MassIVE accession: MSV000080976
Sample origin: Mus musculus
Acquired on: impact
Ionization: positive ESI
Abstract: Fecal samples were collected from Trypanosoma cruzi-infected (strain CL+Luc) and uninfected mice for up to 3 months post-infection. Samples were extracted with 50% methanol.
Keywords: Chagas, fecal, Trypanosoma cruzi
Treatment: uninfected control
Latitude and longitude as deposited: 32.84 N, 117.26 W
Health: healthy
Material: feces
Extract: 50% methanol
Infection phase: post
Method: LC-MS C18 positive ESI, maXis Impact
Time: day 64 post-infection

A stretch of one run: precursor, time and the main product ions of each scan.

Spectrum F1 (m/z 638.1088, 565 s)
Mz: [117.095, 175.136, 389.253, 447.297, 505.339, 563.375, 621.418, 634.754, 635.086, 635.666]
height: [92.8, 68.4, 100.0, 84.6, 74.9, 55.7, 53.4, 46.8, 53.1, 46.8]

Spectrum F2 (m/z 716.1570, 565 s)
Mz: [99.086, 115.080, 117.096, 133.090, 175.137, 505.329, 712.464, 712.804, 713.139, 713.471]
height: [53.3, 54.4, 100.0, 65.4, 99.9, 51.9, 51.1, 66.4, 68.8, 62.8]

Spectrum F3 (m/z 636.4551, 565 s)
Mz: [117.096, 175.136, 389.253, 447.293, 505.336, 563.378, 621.420, 634.084, 634.420, 634.754]
height: [45.5, 35.1, 46.7, 48.0, 46.6, 36.3, 36.8, 100.0, 94.8, 79.5]

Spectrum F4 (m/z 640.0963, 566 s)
Mz: [117.095, 175.137, 389.254, 447.296, 505.337, 563.379, 637.431, 637.688, 637.937, 640.096]
height: [11.0, 12.8, 14.8, 22.4, 13.8, 10.6, 11.8, 13.0, 11.7, 100.0]

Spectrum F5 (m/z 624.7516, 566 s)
Mz: [117.096, 133.090, 175.137, 389.253, 447.293, 505.336, 563.378, 609.382, 621.421, 624.750]
height: [9.8, 6.4, 7.9, 10.6, 11.6, 8.4, 7.6, 6.9, 5.8, 100.0]

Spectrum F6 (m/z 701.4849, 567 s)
Mz: [115.080, 117.096, 133.090, 157.125, 175.136, 177.116, 698.129, 698.456, 698.955, 699.460]
height: [15.6, 34.8, 25.8, 15.0, 22.3, 14.3, 18.8, 100.0, 58.5, 39.5]

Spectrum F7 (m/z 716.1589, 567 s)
Mz: [117.096, 133.090, 175.137, 233.178, 447.292, 563.377, 712.467, 712.803, 713.136, 713.465]
height: [100.0, 48.3, 62.4, 33.6, 39.5, 36.9, 79.5, 83.7, 61.0, 35.4]

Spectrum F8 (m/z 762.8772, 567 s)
Mz: [117.095, 175.137, 438.291, 447.294, 467.310, 496.334, 505.336, 621.419, 679.461, 737.504]
height: [100.0, 71.4, 71.3, 71.1, 62.3, 48.8, 58.6, 53.3, 60.7, 55.7]

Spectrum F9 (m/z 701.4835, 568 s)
Mz: [99.085, 117.095, 133.090, 157.126, 175.137, 447.289, 698.126, 698.454, 698.955, 699.457]
height: [19.2, 44.7, 27.4, 20.5, 29.6, 19.4, 31.7, 100.0, 49.4, 34.1]

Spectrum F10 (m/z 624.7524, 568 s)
Mz: [117.095, 175.137, 313.200, 389.254, 432.272, 447.294, 505.334, 563.377, 621.417, 624.751]
height: [12.2, 8.8, 6.7, 11.4, 7.2, 13.7, 8.6, 8.7, 10.0, 100.0]

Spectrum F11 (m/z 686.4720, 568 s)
Mz: [117.096, 133.091, 157.127, 175.136, 233.178, 683.452, 683.786, 684.115, 684.459, 684.961]
height: [80.1, 50.9, 39.0, 53.4, 40.1, 100.0, 75.2, 52.7, 39.4, 53.4]

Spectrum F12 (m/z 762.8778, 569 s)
Mz: [117.096, 157.127, 175.137, 409.269, 438.291, 447.294, 467.311, 505.333, 563.378, 679.461]
height: [100.0, 54.9, 89.7, 52.3, 67.1, 65.5, 53.4, 58.1, 56.9, 52.3]

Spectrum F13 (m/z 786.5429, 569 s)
Mz: [117.096, 175.137, 389.253, 447.294, 505.338, 563.376, 621.419, 679.461, 737.502, 786.543]
height: [7.8, 4.7, 6.5, 7.9, 7.4, 6.7, 6.2, 5.1, 4.5, 100.0]

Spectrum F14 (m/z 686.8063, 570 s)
Mz: [99.085, 117.095, 133.091, 175.137, 447.293, 505.335, 683.446, 683.787, 684.960, 685.213]
height: [48.8, 100.0, 49.5, 64.1, 59.2, 50.4, 91.3, 71.2, 68.2, 69.5]

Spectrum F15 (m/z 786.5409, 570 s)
Mz: [117.096, 175.136, 389.253, 447.295, 505.336, 563.378, 621.421, 679.463, 737.501, 786.543]
height: [7.0, 6.4, 6.8, 9.0, 7.9, 6.9, 6.9, 5.3, 4.7, 100.0]

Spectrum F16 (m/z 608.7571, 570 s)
Mz: [117.095, 175.137, 313.203, 389.251, 391.231, 447.294, 505.335, 563.376, 605.398, 605.736]
height: [91.4, 67.8, 47.5, 99.7, 47.9, 100.0, 74.9, 58.2, 69.7, 54.1]

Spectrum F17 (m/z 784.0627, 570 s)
Mz: [117.095, 175.137, 389.253, 447.295, 505.336, 563.377, 621.419, 780.851, 781.183, 781.517]
height: [46.1, 42.7, 34.1, 43.3, 42.9, 41.3, 37.0, 78.4, 100.0, 76.8]

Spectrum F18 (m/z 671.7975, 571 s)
Mz: [117.096, 133.091, 175.137, 233.177, 389.251, 447.292, 668.438, 668.776, 669.112, 669.441]
height: [82.7, 39.9, 66.7, 57.9, 49.4, 42.1, 40.0, 77.3, 84.2, 100.0]

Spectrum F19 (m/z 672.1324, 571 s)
Mz: [115.080, 117.095, 133.090, 175.137, 389.250, 447.292, 505.332, 668.776, 669.110, 669.441]
height: [42.8, 100.0, 47.6, 94.4, 48.2, 49.1, 54.7, 60.2, 81.2, 56.0]

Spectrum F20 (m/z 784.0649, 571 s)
Mz: [117.096, 175.138, 389.253, 447.295, 505.336, 563.378, 621.420, 780.849, 781.185, 781.519]
height: [52.5, 47.2, 38.9, 43.3, 51.0, 44.7, 41.1, 82.0, 100.0, 80.3]

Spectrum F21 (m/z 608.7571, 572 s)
Mz: [117.095, 175.137, 313.205, 389.253, 447.293, 505.336, 563.382, 605.400, 605.732, 606.069]
height: [51.8, 34.5, 25.4, 47.8, 74.1, 51.4, 42.4, 100.0, 54.4, 34.4]

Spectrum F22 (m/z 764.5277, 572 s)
Mz: [117.096, 175.137, 409.271, 438.291, 447.293, 467.313, 496.333, 679.463, 737.504, 764.529]
height: [18.4, 14.9, 14.2, 19.4, 14.7, 14.6, 18.1, 13.1, 13.2, 100.0]

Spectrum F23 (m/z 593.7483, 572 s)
Mz: [117.096, 175.135, 389.252, 447.293, 505.336, 563.376, 579.369, 591.389, 591.633, 591.890]
height: [63.6, 49.6, 97.9, 100.0, 84.6, 71.7, 44.8, 59.8, 54.3, 55.5]

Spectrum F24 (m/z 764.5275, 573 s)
Mz: [117.096, 175.137, 409.269, 438.290, 447.295, 467.310, 496.333, 505.335, 679.463, 764.530]
height: [17.5, 15.0, 14.5, 14.6, 15.2, 17.0, 18.7, 13.0, 13.9, 100.0]

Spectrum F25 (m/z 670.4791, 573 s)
Mz: [117.095, 175.136, 389.247, 447.294, 505.333, 563.377, 621.418, 668.108, 668.440, 668.775]
height: [36.5, 26.9, 34.4, 39.6, 37.8, 31.1, 28.2, 76.7, 100.0, 56.5]

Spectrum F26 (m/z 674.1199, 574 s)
Mz: [117.096, 157.127, 175.138, 349.187, 389.251, 447.293, 505.334, 563.375, 621.419, 674.119]
height: [16.8, 7.0, 9.2, 6.7, 15.7, 17.9, 17.9, 14.2, 11.5, 100.0]

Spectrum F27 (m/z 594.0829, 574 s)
Mz: [117.096, 175.138, 389.253, 405.247, 446.291, 447.292, 463.290, 505.334, 591.388, 591.889]
height: [76.2, 50.0, 100.0, 45.4, 44.2, 94.5, 44.4, 69.9, 62.3, 61.3]

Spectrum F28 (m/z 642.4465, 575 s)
Mz: [117.096, 175.137, 389.253, 447.296, 505.339, 639.168, 639.420, 639.761, 640.096, 640.413]
height: [68.6, 33.3, 43.2, 46.9, 35.0, 56.0, 100.0, 51.1, 42.1, 47.8]

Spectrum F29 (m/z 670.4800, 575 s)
Mz: [117.096, 175.137, 389.251, 447.292, 505.333, 563.375, 621.416, 668.106, 668.440, 668.774]
height: [27.9, 22.3, 24.0, 30.6, 29.3, 19.7, 18.0, 99.6, 100.0, 70.2]

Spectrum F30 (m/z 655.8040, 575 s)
Mz: [117.096, 175.137, 389.253, 447.296, 505.334, 563.379, 621.419, 653.426, 653.764, 654.099]
height: [60.6, 37.0, 41.0, 43.3, 47.1, 38.9, 25.8, 100.0, 93.3, 63.7]

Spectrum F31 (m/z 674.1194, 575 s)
Mz: [117.096, 175.136, 389.250, 418.258, 447.292, 476.296, 505.331, 563.372, 621.420, 674.118]
height: [17.2, 12.8, 20.7, 9.5, 20.9, 9.2, 15.6, 13.7, 15.0, 100.0]

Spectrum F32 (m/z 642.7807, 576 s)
Mz: [117.096, 175.137, 389.254, 447.295, 505.335, 563.379, 621.417, 639.424, 639.760, 640.419]
height: [100.0, 51.3, 71.5, 83.3, 65.4, 53.9, 46.9, 71.6, 43.2, 44.4]

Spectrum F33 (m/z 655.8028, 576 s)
Mz: [117.096, 175.137, 389.254, 447.295, 505.335, 563.377, 621.420, 653.427, 653.766, 654.099]
height: [31.8, 24.0, 27.9, 34.6, 31.8, 26.9, 19.6, 90.6, 100.0, 59.5]

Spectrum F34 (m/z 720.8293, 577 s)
Mz: [99.086, 115.080, 117.096, 133.090, 175.137, 233.177, 717.474, 717.809, 718.146, 718.480]
height: [43.2, 39.1, 85.4, 56.1, 76.5, 35.9, 80.8, 100.0, 59.6, 36.9]

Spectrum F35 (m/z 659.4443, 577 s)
Mz: [117.095, 313.202, 389.254, 447.296, 454.286, 505.335, 563.378, 621.418, 653.407, 659.442]
height: [11.7, 7.7, 14.0, 16.0, 8.0, 13.0, 11.2, 11.1, 8.7, 100.0]

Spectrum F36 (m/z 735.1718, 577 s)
Mz: [117.095, 133.090, 157.126, 175.137, 447.290, 505.337, 731.479, 731.814, 732.148, 732.486]
height: [61.9, 31.1, 26.8, 59.4, 26.7, 27.5, 67.3, 96.7, 100.0, 59.2]

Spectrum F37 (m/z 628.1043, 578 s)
Mz: [117.095, 389.253, 447.296, 505.334, 563.378, 621.419, 623.400, 624.749, 625.085, 626.426]
height: [68.5, 64.1, 100.0, 65.9, 57.1, 50.1, 48.2, 46.9, 55.0, 53.6]

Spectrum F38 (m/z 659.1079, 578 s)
Mz: [117.096, 175.137, 313.201, 389.253, 396.244, 447.296, 505.334, 563.376, 621.419, 659.108]
height: [10.2, 8.8, 5.3, 10.1, 5.0, 13.9, 7.4, 9.7, 10.2, 100.0]

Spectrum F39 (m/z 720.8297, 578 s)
Mz: [99.085, 115.080, 117.096, 133.090, 175.137, 505.336, 717.137, 717.475, 717.806, 718.143]
height: [40.4, 43.0, 94.2, 44.1, 76.2, 39.3, 77.3, 88.3, 100.0, 42.0]

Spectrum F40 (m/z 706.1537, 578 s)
Mz: [99.085, 117.096, 133.090, 157.126, 175.136, 233.178, 702.796, 703.135, 703.469, 703.796]
height: [45.6, 94.2, 71.4, 35.2, 62.6, 41.5, 91.0, 100.0, 58.4, 33.7]

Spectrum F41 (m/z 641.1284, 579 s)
Mz: [117.095, 175.137, 389.252, 447.294, 505.335, 563.379, 621.419, 638.754, 639.088, 639.422]
height: [23.3, 20.6, 21.5, 34.2, 22.7, 22.5, 19.4, 100.0, 98.3, 79.5]

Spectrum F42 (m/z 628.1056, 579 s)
Mz: [117.096, 175.136, 313.202, 389.255, 447.296, 505.336, 563.381, 621.419, 623.401, 624.747]
height: [86.7, 53.3, 39.8, 75.9, 100.0, 76.1, 52.7, 61.6, 47.0, 42.1]

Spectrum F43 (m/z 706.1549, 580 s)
Mz: [115.080, 117.096, 133.091, 157.127, 175.137, 505.333, 702.465, 702.798, 703.132, 703.467]
height: [48.7, 78.6, 50.9, 48.2, 83.0, 46.1, 44.4, 100.0, 98.8, 54.6]

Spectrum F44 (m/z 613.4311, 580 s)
Mz: [117.095, 175.137, 389.255, 447.296, 463.287, 505.337, 521.332, 563.380, 610.740, 611.397]
height: [62.5, 76.0, 88.0, 100.0, 43.8, 80.3, 38.9, 68.0, 36.7, 45.4]

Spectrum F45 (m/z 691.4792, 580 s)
Mz: [115.080, 117.096, 133.090, 175.138, 233.180, 447.291, 688.123, 688.460, 688.795, 689.126]
height: [30.4, 86.1, 32.2, 64.6, 29.3, 38.2, 67.0, 100.0, 68.5, 33.8]

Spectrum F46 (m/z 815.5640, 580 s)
Mz: [117.096, 389.253, 447.294, 505.335, 563.377, 621.419, 812.893, 813.228, 813.563, 815.563]
height: [6.6, 6.5, 7.8, 8.4, 7.7, 7.5, 8.3, 11.4, 9.5, 100.0]

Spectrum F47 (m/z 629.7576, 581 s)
Mz: [117.096, 175.138, 389.253, 410.263, 447.296, 505.336, 563.379, 621.419, 623.399, 629.758]
height: [11.0, 5.1, 10.9, 4.9, 11.1, 7.4, 7.2, 8.0, 5.2, 100.0]

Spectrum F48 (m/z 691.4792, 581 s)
Mz: [115.080, 117.096, 133.090, 175.137, 389.252, 447.291, 505.332, 563.375, 688.125, 688.460]
height: [45.3, 93.5, 47.2, 65.2, 45.2, 65.8, 45.1, 44.9, 81.2, 100.0]

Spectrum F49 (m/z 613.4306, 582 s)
Mz: [117.096, 175.137, 389.256, 405.247, 417.267, 447.295, 504.324, 505.336, 563.377, 579.374]
height: [82.5, 41.1, 62.4, 42.9, 38.7, 96.8, 41.8, 100.0, 62.3, 38.1]

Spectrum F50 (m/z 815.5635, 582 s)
Mz: [389.254, 447.295, 505.336, 563.378, 621.421, 679.462, 812.896, 813.231, 813.563, 815.564]
height: [6.8, 8.2, 8.6, 8.0, 6.9, 6.8, 8.4, 10.8, 7.8, 100.0]

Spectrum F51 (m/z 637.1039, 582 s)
Mz: [117.096, 175.137, 389.254, 419.224, 447.293, 505.336, 563.380, 614.748, 615.082, 634.424]
height: [80.2, 58.3, 90.8, 43.6, 100.0, 65.9, 51.4, 83.5, 80.8, 41.1]

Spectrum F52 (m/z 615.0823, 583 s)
Mz: [117.095, 175.138, 389.252, 409.270, 447.293, 475.309, 505.335, 563.379, 579.371, 615.081]
height: [8.2, 4.7, 9.5, 4.8, 11.3, 4.5, 10.1, 6.9, 4.7, 100.0]

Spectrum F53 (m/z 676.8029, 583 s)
Mz: [117.096, 175.137, 447.294, 673.447, 673.780, 673.955, 674.121, 674.205, 674.458, 674.707]
height: [75.8, 54.3, 55.3, 67.9, 72.8, 73.5, 46.3, 100.0, 97.2, 54.7]

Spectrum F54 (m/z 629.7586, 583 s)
Mz: [117.095, 175.136, 389.257, 447.296, 505.339, 563.377, 621.421, 623.404, 626.676, 629.757]
height: [9.4, 6.5, 7.7, 11.8, 8.5, 7.1, 8.1, 5.7, 7.2, 100.0]

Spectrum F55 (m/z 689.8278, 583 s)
Mz: [117.095, 175.137, 389.249, 447.293, 505.335, 563.374, 621.418, 687.453, 687.788, 688.122]
height: [37.9, 32.2, 27.7, 38.2, 40.5, 28.3, 32.8, 95.5, 100.0, 71.2]

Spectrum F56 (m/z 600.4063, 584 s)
Mz: [117.095, 175.136, 389.254, 419.266, 447.294, 482.318, 505.336, 563.375, 593.389, 600.405]
height: [5.5, 4.7, 7.2, 4.2, 7.6, 3.9, 5.7, 5.8, 4.3, 100.0]

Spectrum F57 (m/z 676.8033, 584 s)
Mz: [117.096, 175.137, 447.294, 505.335, 673.451, 673.782, 673.959, 674.207, 674.456, 674.706]
height: [95.1, 61.9, 85.4, 68.3, 77.8, 70.3, 75.7, 95.0, 100.0, 58.6]

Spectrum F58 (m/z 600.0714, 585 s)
Mz: [117.096, 175.137, 389.254, 419.263, 447.294, 477.306, 505.336, 563.377, 593.388, 600.071]
height: [4.5, 4.1, 6.2, 4.5, 8.2, 3.4, 6.3, 4.3, 5.1, 100.0]

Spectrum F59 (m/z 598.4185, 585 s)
Mz: [117.096, 175.137, 389.253, 419.260, 424.269, 447.295, 477.306, 505.335, 563.376, 595.397]
height: [44.4, 37.7, 75.2, 39.9, 37.3, 100.0, 41.9, 53.5, 51.7, 48.4]

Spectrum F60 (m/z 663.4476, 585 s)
Mz: [117.095, 133.091, 157.127, 175.137, 389.253, 432.272, 447.293, 505.335, 621.422, 663.446]
height: [8.9, 4.5, 4.6, 5.7, 7.0, 5.2, 8.6, 6.1, 5.1, 100.0]
